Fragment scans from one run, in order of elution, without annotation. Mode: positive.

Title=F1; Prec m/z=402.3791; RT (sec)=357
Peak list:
283.2625; 100
284.2593; 12
95.0871; 11
297.2859; 9
319.1960; 9
209.1369; 8
310.1676; 8
382.3274; 8
237.0947; 8
250.1454; 8
137.0934; 8
380.1845; 8
145.1031; 7
400.2955; 7
133.0843; 7
157.0155; 7
243.1515; 7
297.2516; 7
307.2473; 7
194.1207; 7
257.0760; 7
285.2715; 7

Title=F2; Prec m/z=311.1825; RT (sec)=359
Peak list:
135.0444; 100
161.0960; 41
136.0466; 10
309.1295; 7
118.0788; 7
153.0327; 6
161.1303; 6
162.0971; 6
247.0890; 6
146.0731; 6
160.8906; 6
163.1149; 6
163.1530; 6
205.1007; 6
275.1974; 6
292.2070; 6
179.1100; 6
213.1176; 6
107.0503; 5
125.0555; 5
156.1100; 5
264.2046; 5

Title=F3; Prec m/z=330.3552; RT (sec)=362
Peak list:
312.3250; 100
149.0594; 74
328.3221; 46
313.3296; 41
119.0861; 37
105.0330; 26
150.0634; 24
253.2146; 22
313.1840; 18
294.3207; 17
212.2391; 15
149.0217; 14
300.0485; 12
123.1165; 11
315.1068; 10
149.1326; 10
231.2371; 10
91.0526; 9
92.0588; 9
155.1032; 9
214.2570; 9
240.2677; 9

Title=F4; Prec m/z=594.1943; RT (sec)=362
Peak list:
577.1345; 100
149.0215; 47
578.1365; 38
385.0916; 26
193.0510; 20
579.1324; 16
150.0299; 16
592.3217; 14
341.0631; 13
588.9402; 13
592.5124; 12
476.0854; 10
398.8371; 9
592.3702; 9
216.1732; 9
416.1497; 9
542.8691; 9
589.4172; 9
308.2833; 8
103.0404; 8
157.1178; 8
335.1983; 8

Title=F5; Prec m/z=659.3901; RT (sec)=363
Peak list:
365.1353; 100
366.1379; 13
319.2247; 13
354.1429; 8
211.1487; 8
368.1481; 8
97.0671; 7
309.2857; 7
135.0849; 7
155.1033; 7
488.7928; 7
218.1539; 6
299.2742; 6
164.0780; 6
230.1514; 6
345.1243; 6
310.9316; 6
311.0614; 6
371.1180; 6
372.2488; 6
488.1996; 6
151.0740; 5

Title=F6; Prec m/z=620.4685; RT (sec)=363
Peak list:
603.4099; 100
177.1112; 73
577.1357; 59
604.4118; 55
133.0829; 53
327.2096; 51
147.0833; 49
221.1387; 49
96.0824; 47
296.3134; 47
559.4150; 47
167.0437; 45
175.1123; 45
265.1104; 45
449.2116; 45
116.1062; 43
199.1249; 43
321.2463; 43
144.1063; 41
209.1342; 41
227.0822; 41
321.1066; 41

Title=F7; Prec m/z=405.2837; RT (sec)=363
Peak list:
365.1350; 100
163.0736; 99
105.0321; 41
164.0803; 37
366.1349; 19
242.0957; 18
403.3565; 17
107.0401; 14
311.2718; 14
357.2287; 14
385.3894; 14
264.0756; 12
301.1034; 12
123.1200; 12
170.0040; 12
402.3948; 12
403.2465; 11

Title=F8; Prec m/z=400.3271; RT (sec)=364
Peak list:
271.1539; 100
163.0762; 84
383.2778; 49
272.1576; 15
165.0893; 12
105.0324; 10
209.1174; 10
133.0865; 10
296.2931; 9
164.0779; 9
184.2040; 7
121.0650; 7
183.0983; 6
397.3987; 6
199.0800; 6
89.0596; 6
253.1498; 6
277.2364; 5
144.1039; 5
384.3419; 5
343.1438; 5
383.2419; 5

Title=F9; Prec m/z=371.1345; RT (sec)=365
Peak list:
163.0746; 100
283.2635; 46
105.0340; 39
284.2656; 16
309.0922; 14
106.0366; 12
164.0792; 11
310.1000; 7
191.0005; 6
310.3136; 6
257.0122; 5
295.0508; 5
368.1421; 5
209.0269; 5
353.2664; 5
311.0648; 4
369.3453; 4
343.1510; 4
107.0408; 4
357.0445; 4
253.0202; 4
218.9915; 4

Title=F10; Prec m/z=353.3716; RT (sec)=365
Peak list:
163.0735; 100
105.0350; 75
325.3206; 56
225.1903; 54
313.1786; 51
309.3272; 49
331.1909; 47
111.0971; 46
153.1350; 43
133.1027; 38
335.2748; 34
335.3389; 32
351.2193; 32
112.1003; 31
113.1002; 31
278.2502; 31
307.3059; 31
100.1130; 28
125.1045; 28
149.0283; 28
155.1131; 28
314.1863; 28

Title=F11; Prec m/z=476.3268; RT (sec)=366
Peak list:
191.1073; 100
309.2052; 25
135.0802; 17
192.1111; 17
323.1641; 15
310.2051; 15
459.2721; 11
173.0953; 10
235.1329; 10
107.0477; 9
189.0929; 6
443.3147; 6
161.0940; 5
175.1122; 5
460.2747; 5
251.1049; 5
441.2559; 5
158.1262; 4
136.0851; 4
201.0935; 4
224.1258; 4
403.2049; 4

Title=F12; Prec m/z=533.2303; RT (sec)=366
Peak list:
362.1291; 100
163.0756; 20
363.1297; 19
105.0329; 18
503.1350; 18
381.1026; 13
521.1500; 10
341.0689; 9
399.1078; 9
531.3630; 7
504.1396; 6
400.1076; 6
401.1163; 5
279.0732; 5
281.0995; 5
313.0983; 5
364.1194; 4
288.1026; 4
497.2817; 4
525.3074; 4
200.0545; 4
318.1137; 4

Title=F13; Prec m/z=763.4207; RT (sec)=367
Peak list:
421.2326; 100
422.2361; 21
365.1356; 20
423.2403; 7
366.1369; 4
321.1435; 4
221.0559; 4
146.9816; 4
437.0927; 2
141.0888; 1
203.0460; 1
760.2191; 1
322.1523; 1
105.0312; 1

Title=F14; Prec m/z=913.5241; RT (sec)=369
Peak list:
641.3157; 100
495.2514; 61
803.4367; 54
163.0741; 52
273.1751; 52
470.2429; 45
642.3267; 43
643.3158; 43
841.4141; 43
874.5070; 42
131.0851; 40
201.1189; 39
402.2172; 37
695.3649; 37
910.5457; 37
423.1972; 34
911.5709; 34
111.0426; 33
183.0939; 33
123.0759; 31
261.1083; 31
627.8369; 31

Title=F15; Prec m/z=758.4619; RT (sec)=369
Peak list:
421.2327; 100
399.2490; 24
365.1342; 15
400.2484; 11
435.0874; 8
321.1426; 7
343.1548; 6
203.0521; 5
221.0536; 5
417.1766; 4
299.1661; 4
361.2380; 4
437.1011; 4
146.9845; 3
159.0827; 3
401.2589; 3
101.0981; 3
265.1525; 3
419.1768; 3
513.1093; 3
703.3813; 3
363.2321; 3

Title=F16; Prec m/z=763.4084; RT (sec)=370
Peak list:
421.2314; 100
422.2354; 22
365.1331; 19
146.9812; 11
221.0569; 9
423.2419; 8
366.1325; 7
163.0769; 6
321.1436; 5
203.0441; 4
577.3759; 4
192.0901; 4
339.0898; 4
535.3355; 4
257.2419; 4
364.1837; 4
399.2499; 4
335.1619; 4
199.0322; 3
261.1886; 3
299.1778; 3
438.1142; 3

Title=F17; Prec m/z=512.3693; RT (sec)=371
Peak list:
227.2006; 100
503.8302; 54
504.3321; 29
228.2007; 25
173.0787; 12
305.1740; 11
175.0912; 10
183.1235; 10
504.8608; 10
506.8217; 10
507.8851; 10
172.9825; 10
178.1137; 10
191.1792; 10
277.2131; 10
348.1336; 10
106.0817; 9
167.0643; 9
406.7776; 9
197.0877; 9
215.1339; 9
244.1789; 9

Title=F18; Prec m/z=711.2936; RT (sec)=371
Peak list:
365.1363; 100
366.1409; 57
367.1380; 21
706.4270; 9
368.1341; 8
699.9950; 8
255.2287; 8
709.0134; 7
708.4790; 7
405.2713; 6
709.4565; 6
539.2805; 5
674.4422; 5
133.0958; 5
147.0785; 5
321.2419; 5
378.3147; 5
438.2101; 5
128.0683; 5
227.1211; 5
276.9782; 5
309.2105; 5

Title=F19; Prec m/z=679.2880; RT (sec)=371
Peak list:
365.1356; 100
337.1035; 30
366.1384; 28
367.1429; 11
338.1103; 9
663.4147; 9
365.2736; 7
339.1113; 7
676.4751; 7
336.1309; 6
319.1950; 6
212.1292; 6
245.0744; 6
300.1829; 6
310.3429; 6
437.2783; 6
507.5671; 6
130.0514; 6
184.0767; 6
239.1781; 6
273.1500; 6
291.1546; 6

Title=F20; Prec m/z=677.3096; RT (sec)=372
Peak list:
365.1364; 100
366.1400; 25
367.1383; 10
365.2254; 4
337.1005; 4
675.4282; 4
227.1991; 3
163.0745; 3
143.1057; 3
199.1165; 3
367.2542; 3
674.5015; 3
526.2757; 2
673.4103; 2
497.8409; 2
114.0906; 2
209.1141; 2
317.1820; 2
318.2132; 2
347.1736; 2
353.1522; 2
355.1913; 2

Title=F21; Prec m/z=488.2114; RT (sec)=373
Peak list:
297.0616; 100
261.0458; 87
279.0578; 68
91.0537; 66
235.0625; 56
253.0739; 44
476.8320; 42
217.0538; 37
271.0833; 36
133.0894; 32
225.0555; 29
174.1376; 27
183.0213; 27
233.0408; 27
300.0589; 27
236.0712; 26
399.1841; 26
403.2646; 26
131.0386; 25
137.0911; 25
293.2277; 25
311.0811; 25

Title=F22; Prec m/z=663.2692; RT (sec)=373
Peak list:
351.0996; 100
352.1014; 30
353.0976; 19
551.1640; 11
335.1243; 5
660.3937; 5
114.9459; 5
221.0399; 5
269.1397; 4
316.6935; 4
655.9767; 4
659.3973; 4
361.2947; 4
661.4091; 4
163.0806; 4
289.1498; 4
630.4101; 4
216.9925; 4
351.1523; 4
351.2194; 4
355.2024; 4
586.3804; 4

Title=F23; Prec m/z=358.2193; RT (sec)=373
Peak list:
163.0750; 100
105.0316; 34
165.0675; 13
164.0770; 10
274.0525; 7
325.0887; 7
107.0730; 7
150.9885; 6
149.0283; 6
219.9889; 6
241.0358; 6
296.2176; 5
358.2238; 5
140.9825; 5
106.0837; 5
167.9803; 5
195.0789; 5
223.0200; 5
280.2303; 5
141.1148; 5
166.9782; 5
247.0048; 5

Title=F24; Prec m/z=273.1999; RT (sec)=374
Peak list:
197.1317; 100
255.1761; 77
225.1265; 45
245.2654; 33
254.2374; 31
105.0725; 29
181.1006; 29
128.0639; 28
150.9836; 28
226.1336; 28
257.1208; 28
147.0761; 27
201.1020; 27
212.1557; 27
256.1799; 27
167.0902; 25
244.2534; 21

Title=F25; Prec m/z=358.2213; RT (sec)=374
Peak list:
163.0752; 100
105.0345; 43
164.0777; 28
274.0537; 12
166.9812; 12
142.1322; 10
122.0283; 10
276.0492; 9
140.9991; 9
111.0468; 9
148.9628; 9
107.0667; 8
319.1389; 8
129.0670; 7
227.1273; 7
272.0587; 7
226.2112; 7
273.0514; 7
278.0347; 7
286.0210; 7
310.2519; 7
356.2448; 7

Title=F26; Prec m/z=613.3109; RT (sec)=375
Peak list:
335.1258; 100
301.1414; 26
336.1299; 24
337.1016; 15
337.1245; 10
302.1453; 8
177.1099; 6
338.1078; 6
133.0844; 6
610.8810; 6
255.2381; 5
569.4283; 5
236.0521; 5
433.2080; 4
453.8290; 4
325.7870; 4
526.7728; 4
123.1184; 4
230.1423; 4
348.3005; 4
382.8335; 4
413.8372; 4

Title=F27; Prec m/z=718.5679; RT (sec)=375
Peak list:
701.4985; 100
353.2149; 50
287.2581; 48
702.5121; 46
177.1129; 40
133.0844; 39
331.2824; 37
375.3122; 34
161.1228; 33
441.2577; 33
716.4312; 33
241.1006; 30
375.2313; 30
221.1375; 29
284.2584; 28
342.9412; 28
379.1564; 28
336.1316; 27
484.2671; 27
713.4460; 27
715.4242; 27
245.1336; 26

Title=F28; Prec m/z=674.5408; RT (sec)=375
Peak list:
365.1365; 100
657.4798; 49
366.1399; 32
133.0860; 15
265.1689; 14
335.1240; 12
221.1386; 12
658.4760; 9
105.0309; 9
255.2348; 8
551.3174; 8
353.2604; 8
655.4024; 8
659.4962; 8
177.1133; 7
243.2333; 7
359.2343; 7
313.1828; 6
399.1788; 6
666.4271; 6
134.0908; 6
309.1742; 6

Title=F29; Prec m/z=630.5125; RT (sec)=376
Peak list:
613.4518; 100
133.0867; 35
177.1125; 26
614.4521; 22
243.2301; 21
335.1241; 18
459.2806; 13
255.2298; 12
287.2618; 11
294.7684; 10
404.8231; 10
265.1614; 9
426.8518; 9
460.2766; 9
321.2454; 9
319.2241; 8
615.4504; 8
221.1348; 8
309.1888; 8
331.3098; 8
250.9070; 7
600.9658; 7

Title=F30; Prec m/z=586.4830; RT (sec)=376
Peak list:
569.4238; 100
570.4284; 36
177.1102; 35
133.0849; 25
415.2552; 19
243.2287; 18
287.2544; 17
571.4324; 14
221.1369; 13
327.2033; 12
265.1615; 9
565.3364; 9
199.2099; 9
283.1749; 9
89.0596; 7
571.2750; 7
360.7954; 7
134.0860; 7
168.1066; 7
181.0336; 7
132.1068; 6
365.1556; 6

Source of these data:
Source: Homo sapiens
Acquired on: maXis
Preparation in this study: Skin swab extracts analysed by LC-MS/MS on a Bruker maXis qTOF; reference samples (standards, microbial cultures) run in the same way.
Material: skin swab
Dataset: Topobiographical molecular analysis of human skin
